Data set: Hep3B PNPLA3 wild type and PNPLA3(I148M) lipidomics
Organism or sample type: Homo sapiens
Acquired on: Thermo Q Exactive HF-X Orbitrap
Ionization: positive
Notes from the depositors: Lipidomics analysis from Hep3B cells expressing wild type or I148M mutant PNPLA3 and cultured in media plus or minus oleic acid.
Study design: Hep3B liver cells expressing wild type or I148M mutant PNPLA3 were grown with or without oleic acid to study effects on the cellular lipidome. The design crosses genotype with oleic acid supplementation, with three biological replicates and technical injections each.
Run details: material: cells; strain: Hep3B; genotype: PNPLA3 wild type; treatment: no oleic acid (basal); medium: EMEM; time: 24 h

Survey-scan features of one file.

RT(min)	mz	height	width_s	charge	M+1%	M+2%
19.26	936.7430	5.4e6	5	1	65	26
19.26	901.6466	3.6e6	5	1	66	31
19.26	781.6123	1.9e6	5	1	51	-
19.26	467.3155	1.8e6	4	-	-	-
19.26	535.3778	1.8e6	5	1	42	-
19.26	603.4402	1.6e6	5	1	53	-
19.26	645.4885	1.4e6	5	1	42	-
19.26	399.2522	1.3e6	5	-	-	-
19.26	1743.4026	1.2e6	4	1	123	-
19.26	761.5871	1.2e6	30	1	34	-
19.26	739.5675	1.1e6	7	1	58	-
19.26	577.4246	1.1e6	4	-	-	-
19.26	523.3786	1.1e6	4	-	-	-
19.26	591.4402	9.5e5	5	-	-	-
19.26	664.6958	9.3e5	4	-	-	-
19.26	727.5657	8.6e5	6	-	-	-
19.26	237.1118	8.5e5	3	-	-	-
19.26	331.1902	7.2e5	4	-	-	-
19.26	373.2371	6.7e5	4	-	-	-
19.26	263.1274	6.1e5	4	-	-	-
19.27	971.7883	4.7e6	8	1	41	-
19.27	551.5032	2.9e6	5	1	53	-
19.27	876.8012	2.8e6	4	1	43	-
19.27	902.8174	2.8e6	4	1	63	-
19.27	1250.1363	1.7e6	4	1	95	34
19.27	904.8300	1.6e6	6	-	-	-
19.27	996.8005	1.6e6	8	1	85	48
19.27	850.7829	1.2e6	11	-	-	-
19.27	1268.1641	8.7e5	5	-	-	-
19.27	313.2734	7.7e5	19	-	-	-
19.27	1407.0058	7.3e5	13	1	113	-
19.27	726.6908	7.2e5	41	-	-	-
19.27	930.8479	6.5e5	26	-	-	-
19.27	383.3305	5.6e5	8	-	-	-
19.27	251.1275	5.6e5	5	-	-	-
19.29	892.7945	1.0e6	8	-	-	-
19.29	760.6764	7.0e5	4	-	-	-
19.29	932.7702	6.5e5	11	-	-	-
19.30	1433.0206	3.2e6	12	1	80	38
19.30	949.7247	9.2e5	4	1	57	-
19.32	970.7855	6.0e6	9	-	-	-
19.32	1222.1058	9.9e5	4	1	55	-
19.32	1565.4128	6.8e5	4	-	-	-
19.33	900.7648	1.5e6	12	1	66	31
19.33	545.4562	1.2e6	7	-	-	-
19.33	352.2455	8.2e5	48	-	-	-
19.33	599.5028	7.2e5	9	-	-	-
19.33	1239.1303	5.9e5	5	-	-	-
19.33	601.4718	5.5e5	26	-	-	-
19.35	535.4718	3.4e6	6	1	32	-
19.35	925.7248	3.3e6	13	1	68	-
19.35	1497.0513	3.0e6	10	1	75	41
19.35	862.7475	2.9e6	9	1	43	26
19.35	561.4872	2.2e6	6	1	30	-
19.35	827.6516	2.2e6	10	1	53	-
19.35	865.6676	1.8e6	11	-	-	-
19.35	338.3413	9.2e5	34	-	-	-
19.35	790.6919	7.6e5	4	-	-	-
19.35	1415.9889	7.0e5	12	-	-	-
19.35	589.5186	6.7e5	5	-	-	-
19.35	1634.4303	5.5e5	8	-	-	-
19.36	746.6586	2.8e6	40	-	-	-
19.36	902.8173	2.1e6	5	-	-	-
19.36	876.8014	1.6e6	5	-	-	-
19.36	941.6993	1.5e6	7	1	64	-
19.36	976.7959	9.8e5	6	1	86	-
19.36	800.7162	6.9e5	6	-	-	-
19.37	785.6624	7.2e6	7	1	59	20
19.37	856.7387	4.2e6	11	1	66	-
19.37	915.6835	3.6e6	6	1	66	-
19.37	836.7317	3.0e6	7	1	54	24
19.37	950.7787	2.9e6	6	1	62	-
19.37	507.4405	1.7e6	7	-	-	-
19.37	759.6428	1.6e6	6	-	-	-
19.37	509.4564	1.6e6	5	-	-	-
19.37	910.7762	1.5e6	11	1	86	48
19.37	563.5031	1.3e6	6	-	-	-
19.37	936.7953	1.3e6	8	1	43	54
19.37	214.3572	1.1e6	11	-	-	-
19.37	384.3254	1.0e6	45	-	-	-
19.37	623.5028	6.9e5	6	-	-	-
19.39	1459.0363	4.1e6	10	1	97	43
19.39	889.6678	3.3e6	5	1	62	-
19.39	924.7659	2.7e6	4	1	45	-
19.39	801.6371	2.6e6	7	1	53	25
19.39	523.4720	2.1e6	8	-	-	-
19.39	495.4405	1.8e6	7	1	30	-
19.39	481.4249	1.4e6	6	1	31	-
19.39	804.7798	1.3e6	6	1	75	-
19.39	810.7210	9.0e5	4	1	55	-
19.39	1442.0042	7.6e5	10	-	-	-
19.39	886.9832	5.9e5	5	-	-	-
19.39	537.4862	5.8e5	4	-	-	-
19.39	839.6999	5.7e5	14	-	-	-
19.39	1633.4219	5.5e5	5	-	-	-
19.40	778.7643	1.9e6	4	-	-	-
19.40	533.4562	7.7e5	13	-	-	-
19.40	424.3630	5.6e5	45	-	-	-
19.42	853.6672	1.2e6	14	1	64	-
19.43	888.7641	1.0e6	16	1	64	-
19.45	908.7699	4.0e6	9	1	73	-
19.45	837.6938	3.2e6	16	-	-	-
19.45	951.7404	1.2e6	9	1	71	33
19.45	967.7138	6.7e5	8	-	-	-
19.45	1005.8563	6.5e5	30	-	-	-
19.45	913.7246	6.1e5	6	1	58	-
19.46	996.8010	1.5e6	4	1	75	-
19.46	682.6139	1.3e6	5	-	-	-
19.46	1485.0519	9.8e5	12	1	76	43
19.46	914.7792	5.7e5	10	-	-	-
19.48	882.7546	6.7e6	6	1	61	-
19.48	369.3513	3.7e6	9	1	28	-
19.48	1565.4126	2.0e6	6	1	133	64
19.48	1548.3865	9.1e5	5	1	100	-
19.48	887.7095	7.9e5	6	1	68	-
19.49	1395.0053	3.0e6	11	1	76	34
19.49	838.6973	2.0e6	15	-	-	-
19.49	863.7092	1.4e6	10	1	67	21
19.49	516.5139	1.1e6	5	-	-	-
19.49	882.8096	9.3e5	6	1	47	-
19.49	931.9156	7.2e5	5	1	81	-
19.49	709.6216	5.7e5	5	-	-	-
19.51	1421.0202	7.0e6	11	1	80	39
19.51	968.9169	2.3e6	5	1	76	26
19.51	951.8841	1.8e6	5	1	65	-
19.51	970.7850	1.1e6	5	1	55	-
19.51	760.6889	8.9e5	15	-	-	-
19.51	1425.9738	8.3e5	10	1	78	-
19.51	1368.9904	5.6e5	10	1	92	-
19.52	927.7386	1.7e6	8	-	-	-
19.52	383.3307	8.2e5	9	-	-	-
19.52	391.2836	6.2e5	101	-	-	-
19.54	838.7477	9.8e5	5	1	51	26
19.55	972.8003	3.5e6	14	1	72	-
19.55	1250.1362	8.1e5	7	1	114	-
19.55	1452.9954	7.3e5	10	-	-	-
19.57	901.7245	6.6e6	7	1	68	24
19.57	926.7812	4.1e6	5	1	53	18
19.57	917.6990	2.6e6	5	1	58	29
19.57	952.7958	2.3e6	6	1	56	-
19.57	1430.0089	2.2e6	9	1	77	40
19.57	969.8358	1.3e6	16	1	70	-
19.57	419.3152	1.2e6	129	-	-	-
19.57	928.7433	1.1e6	6	1	58	-
19.57	1403.9946	1.1e6	10	-	-	-
19.57	1267.1612	9.5e5	4	1	115	-
19.57	504.0405	8.6e5	93	-	-	-
19.57	812.7320	7.2e5	4	-	-	-
19.57	938.8157	6.9e5	5	-	-	-
19.58	849.6941	7.3e6	4	1	69	-
19.58	891.6834	3.8e6	6	1	61	29
19.58	865.6678	2.5e6	4	1	67	-
19.58	886.7796	1.8e6	5	-	-	-
19.58	950.8011	1.6e6	8	1	62	-
19.58	599.5027	9.4e5	4	-	-	-
19.58	1479.0114	6.1e5	6	1	60	-
19.60	1456.0235	1.6e6	6	1	102	51
19.60	452.3939	1.0e6	5	-	-	-
19.60	999.8180	9.6e5	8	-	-	-
19.61	841.6680	6.8e6	18	1	54	32
19.61	827.6561	2.8e6	7	-	-	-
19.61	1674.4615	2.5e6	3	-	-	-
19.61	1648.4492	1.8e6	5	-	-	-
19.61	1699.4758	1.6e6	4	1	125	-
19.63	1628.3955	4.3e6	11	1	138	91
19.63	603.5339	3.7e6	6	-	-	-
19.63	1654.4139	2.3e6	6	1	125	74
19.63	814.8986	1.7e6	5	-	-	-
19.63	1673.4611	1.5e6	5	-	-	-
19.63	205.1862	1.4e6	13	-	-	-
19.63	1645.3754	1.4e6	12	-	-	-
19.63	820.3162	1.3e6	5	-	-	-
19.64	1602.3789	5.7e6	8	1	116	77
19.64	214.3609	3.6e6	8	-	-	-
19.64	821.6684	3.1e6	10	-	-	-
19.64	934.7856	2.8e6	7	-	-	-
19.64	935.7885	2.7e6	5	-	-	-
19.64	1619.3609	2.2e6	8	-	-	-
19.64	704.6292	1.5e6	45	-	-	-
19.64	211.6848	9.7e5	16	-	-	-
19.66	205.1806	1.9e6	11	-	-	-
19.66	302.7884	1.6e6	5	-	-	-
19.66	205.4365	1.6e6	6	-	-	-
19.66	496.4216	1.5e6	22	-	-	-
19.66	205.4319	1.1e6	11	-	-	-
19.66	804.7150	1.0e6	7	-	-	-
19.67	908.7692	6.6e6	6	1	81	-
19.67	520.5085	4.4e6	5	1	50	-
19.67	801.3135	2.3e6	9	-	-	-
19.67	788.2146	2.2e6	9	-	-	-
19.67	1593.3442	1.4e6	4	-	-	-
19.69	815.6524	6.4e6	8	1	52	20
19.69	1576.3651	6.3e6	6	1	100	73
19.69	658.5958	1.7e6	36	-	-	-
19.69	313.3210	1.6e6	58	-	-	-
19.70	1519.3794	6.1e6	5	1	130	89
19.70	1550.3528	4.1e6	4	1	116	-
19.70	882.7540	3.6e6	7	1	71	-
19.70	825.7377	3.1e6	5	-	-	-
19.70	214.3629	2.1e6	9	-	-	-
19.70	1618.3582	1.8e6	6	-	-	-
19.72	789.6359	2.7e6	3	-	-	-
19.72	968.8824	1.6e6	26	-	-	-
19.72	803.7122	1.6e6	8	-	-	-
19.72	512.4156	1.5e6	13	-	-	-
19.72	664.4565	1.3e6	21	-	-	-
19.72	701.6542	1.2e6	6	-	-	-
19.73	717.6131	1.2e6	21	-	-	-
19.73	672.5252	9.6e5	25	-	-	-
19.75	946.7854	1.9e6	5	-	-	-
19.75	556.4417	1.2e6	26	-	-	-
19.75	211.6898	8.2e5	7	-	-	-
19.76	902.7794	7.1e6	10	1	65	24
19.76	1675.4731	5.4e6	7	1	111	62
19.76	601.5183	5.3e6	6	1	39	-
19.76	839.5981	2.0e6	5	-	-	-
19.76	854.0035	1.8e6	5	-	-	-
19.76	927.7398	1.6e6	5	-	-	-
19.76	1680.4285	1.6e6	11	1	86	82
19.76	855.0172	1.4e6	5	-	-	-
19.76	814.8991	1.4e6	4	-	-	-
19.76	704.6299	1.4e6	23	-	-	-
19.76	840.5879	1.1e6	5	-	-	-
19.76	701.5824	8.9e5	5	-	-	-
19.76	468.3895	8.8e5	21	-	-	-
19.76	231.0932	7.6e5	19	-	-	-
19.76	880.7390	7.2e5	11	-	-	-
19.76	391.2837	7.1e5	21	-	-	-
19.78	573.4873	6.1e6	12	1	49	-
19.78	901.7257	5.2e6	5	1	64	-
19.78	687.6306	2.5e6	254	-	-	-
19.78	1725.4913	2.4e6	5	1	86	-
19.78	952.7974	2.3e6	5	-	-	-
19.78	1699.4730	2.0e6	6	1	127	-
19.78	1673.4598	1.9e6	5	1	94	-
19.78	869.6882	1.9e6	9	-	-	-
19.78	917.6996	1.8e6	4	-	-	-
19.78	597.4877	1.6e6	4	-	-	-
19.78	1707.4477	9.8e5	7	-	-	-
19.78	1435.0354	7.1e5	5	-	-	-
19.79	1250.1349	2.9e6	4	1	89	43
19.79	1024.8331	2.2e6	5	1	98	-
19.79	926.7862	2.0e6	7	-	-	-
19.79	891.6832	1.8e6	4	-	-	-
19.79	1471.0367	1.3e6	20	-	-	-
19.79	816.7010	8.1e5	11	-	-	-
19.79	1230.1659	5.5e5	4	-	-	-
19.81	875.7097	4.2e6	5	1	82	-
19.81	1267.1618	2.7e6	6	1	75	36
19.81	1446.0231	1.3e6	13	-	-	-
19.81	369.3513	1.0e6	9	-	-	-
19.81	271.1515	6.8e5	5	-	-	-
19.82	998.8163	6.6e6	5	1	70	38
19.82	1611.4453	1.5e6	6	1	122	-
19.82	807.7266	9.4e5	8	-	-	-
19.82	538.4906	6.4e5	4	-	-	-
19.82	659.5132	6.1e5	6	-	-	-
19.82	424.3627	5.9e5	6	-	-	-
19.84	730.6602	1.3e6	21	-	-	-
19.84	688.5200	9.0e5	10	-	-	-
19.84	1419.0057	8.7e5	6	-	-	-
19.84	1586.4300	8.5e5	4	-	-	-
19.85	745.6559	6.4e6	28	-	-	-
19.85	867.6834	5.4e6	12	1	57	-
19.85	853.7158	3.2e6	11	-	-	-
19.85	787.6776	2.1e6	4	1	61	-
19.85	707.6057	1.1e6	26	-	-	-
19.85	1027.9119	8.4e5	9	-	-	-
19.87	904.7438	2.4e6	5	-	-	-
19.87	914.8156	1.3e6	12	1	65	-
19.87	708.6082	8.5e5	5	-	-	-
19.88	928.7942	4.2e6	12	1	62	-
19.88	893.6988	3.5e6	12	1	72	24
19.88	1728.5097	1.6e6	8	-	-	-
19.88	725.6876	1.4e6	25	1	56	-
19.88	915.7408	1.1e6	4	-	-	-
19.88	527.4346	5.6e5	5	-	-	-
19.89	683.6083	4.4e6	216	-	-	-
19.89	953.7560	2.7e6	6	1	53	-
19.89	1407.0133	1.4e6	11	-	-	-
19.89	874.7279	1.4e6	20	-	-	-
19.89	752.7118	1.0e6	4	-	-	-
19.89	579.5293	8.8e5	12	-	-	-
19.89	290.2687	7.6e5	9	-	-	-
19.91	1423.0370	7.2e6	13	1	90	53
19.91	972.8007	4.7e6	4	1	66	-
19.91	599.5029	2.7e6	8	1	34	-
19.91	718.6458	2.5e6	132	1	48	-
19.91	1695.4500	1.3e6	8	-	-	-
19.91	1004.8283	1.2e6	4	-	-	-
19.91	918.8060	1.1e6	13	-	-	-
19.91	969.7315	8.7e5	5	-	-	-
19.91	1642.4167	7.4e5	11	1	126	-
19.92	589.5185	6.2e6	5	1	41	-
19.92	890.7786	5.8e6	10	1	77	27
19.92	1663.4743	4.5e6	7	1	105	48
19.92	855.6837	4.0e6	12	-	-	-
19.92	1689.4871	3.9e6	8	1	111	92
19.92	1449.0511	3.3e6	16	1	101	-
19.92	1678.4912	3.2e6	6	1	79	-
19.92	1637.4597	2.6e6	9	1	121	75
19.92	827.7493	1.8e6	7	-	-	-
19.92	1765.5232	1.7e6	6	1	110	88
19.92	964.9090	1.5e6	13	-	-	-
19.92	841.8476	1.5e6	6	-	-	-
19.92	628.4990	1.1e6	17	-	-	-
19.92	880.3544	8.0e5	13	-	-	-
19.94	1651.4752	6.3e6	5	1	137	75
19.94	815.7819	3.1e6	4	1	44	-
19.94	1739.5077	2.7e6	7	1	157	108
19.94	1656.4296	1.9e6	5	1	69	-
19.94	1630.4157	1.6e6	6	1	117	-
19.94	1669.4324	1.4e6	11	-	-	-
19.94	914.6482	1.0e6	4	-	-	-
19.94	504.0407	9.5e5	14	-	-	-
19.95	927.7411	6.6e6	6	1	70	-
19.95	1713.4895	4.2e6	4	1	117	94
19.95	978.8111	3.3e6	6	1	57	-
19.95	943.7149	2.8e6	6	1	58	-
19.95	732.5507	1.5e6	19	-	-	-
19.95	856.7460	1.2e6	11	-	-	-
19.95	1613.4513	1.1e6	15	-	-	-
19.95	1397.0220	1.0e6	14	1	93	-
19.95	1426.0493	9.9e5	15	-	-	-
19.95	202.1808	9.8e5	4	-	-	-
19.95	408.3680	9.7e5	24	-	-	-
19.95	227.0700	9.7e5	14	-	-	-
19.95	208.6848	9.3e5	7	-	-	-
19.95	716.5515	8.1e5	23	-	-	-
19.95	208.6897	7.8e5	9	-	-	-
19.95	571.4608	7.7e5	11	-	-	-
19.97	1599.4444	7.0e6	4	1	110	49
19.97	537.4876	6.7e6	4	1	47	-
19.97	864.7635	6.3e6	7	1	70	24
19.97	509.4562	6.1e6	6	1	43	-
19.97	829.6682	3.7e6	8	1	54	27
19.97	856.6873	2.7e6	9	-	-	-
19.97	1687.4745	2.5e6	4	1	137	-
19.97	1573.4281	2.2e6	4	1	84	-
19.97	759.6725	2.0e6	46	-	-	-
19.97	623.5029	1.8e6	5	1	54	-
19.97	802.0590	1.6e6	5	-	-	-
19.97	815.5018	1.5e6	4	-	-	-
19.97	964.8279	1.3e6	8	-	-	-
19.97	1406.0113	1.3e6	15	-	-	-
19.97	663.6395	1.2e6	21	-	-	-
19.97	338.3412	1.1e6	27	-	-	-
19.97	829.7278	1.1e6	16	-	-	-
19.97	746.5634	1.1e6	21	-	-	-
19.97	1694.4426	1.1e6	7	-	-	-
19.97	1752.5107	1.0e6	5	-	-	-
19.97	701.5822	1.0e6	4	-	-	-
19.97	701.6546	1.0e6	5	-	-	-
19.97	828.7426	1.0e6	5	-	-	-
19.97	1477.0760	9.3e5	7	-	-	-
19.97	713.6548	9.1e5	11	-	-	-
19.97	931.0319	9.0e5	5	-	-	-
19.97	234.0970	8.9e5	19	-	-	-
19.97	202.1855	8.6e5	4	-	-	-
19.97	1719.4490	8.0e5	4	1	111	-
19.98	838.7502	2.2e6	4	1	48	-
19.98	953.8001	2.1e6	4	-	-	-
19.98	803.6526	1.3e6	4	-	-	-
19.98	1668.4328	1.2e6	10	-	-	-
19.98	1777.5225	1.1e6	4	1	115	-
19.98	246.2424	1.0e6	21	-	-	-
19.98	495.4408	9.1e5	6	-	-	-
19.98	1432.0235	8.8e5	6	-	-	-
19.98	218.2113	6.4e5	23	-	-	-
20.00	787.6780	4.4e6	5	1	65	-
20.00	917.6987	4.3e6	5	1	58	-
20.00	1000.8324	4.3e6	7	1	93	38
20.00	683.6563	2.0e6	82	-	-	-
20.00	1027.8509	7.3e5	4	-	-	-
20.01	936.8008	4.7e6	9	1	92	43
20.01	902.8196	4.4e6	5	1	64	-
20.01	942.8111	1.0e6	8	1	59	-
20.01	1445.0219	1.0e6	8	1	65	-
20.01	760.6734	9.5e5	24	-	-	-
20.01	452.3944	8.6e5	22	-	-	-
20.01	986.8866	7.7e5	6	-	-	-
20.01	747.6628	7.7e5	19	-	-	-
20.03	891.7408	2.4e6	9	1	69	-
20.03	724.6042	2.2e6	28	-	-	-
20.03	1476.0715	1.8e6	14	-	-	-
20.03	587.5032	1.4e6	6	1	53	-
20.03	1451.0597	1.2e6	12	-	-	-
20.03	841.6696	1.2e6	4	1	49	-
20.03	271.1512	8.0e5	5	-	-	-
20.03	857.6875	6.5e5	4	-	-	-
20.04	865.7254	6.9e6	6	1	61	20
20.04	916.7943	3.1e6	14	1	61	-
20.04	825.6938	2.7e6	5	1	55	-
20.04	881.6994	2.2e6	7	1	61	-
20.06	955.7711	4.3e6	5	1	73	22
20.06	1768.5404	1.0e6	7	1	86	-
20.06	211.1327	6.1e5	7	-	-	-
20.07	971.7460	1.4e6	6	1	73	-
20.07	1007.8488	1.0e6	4	-	-	-
20.07	1858.5888	9.7e5	4	-	-	-
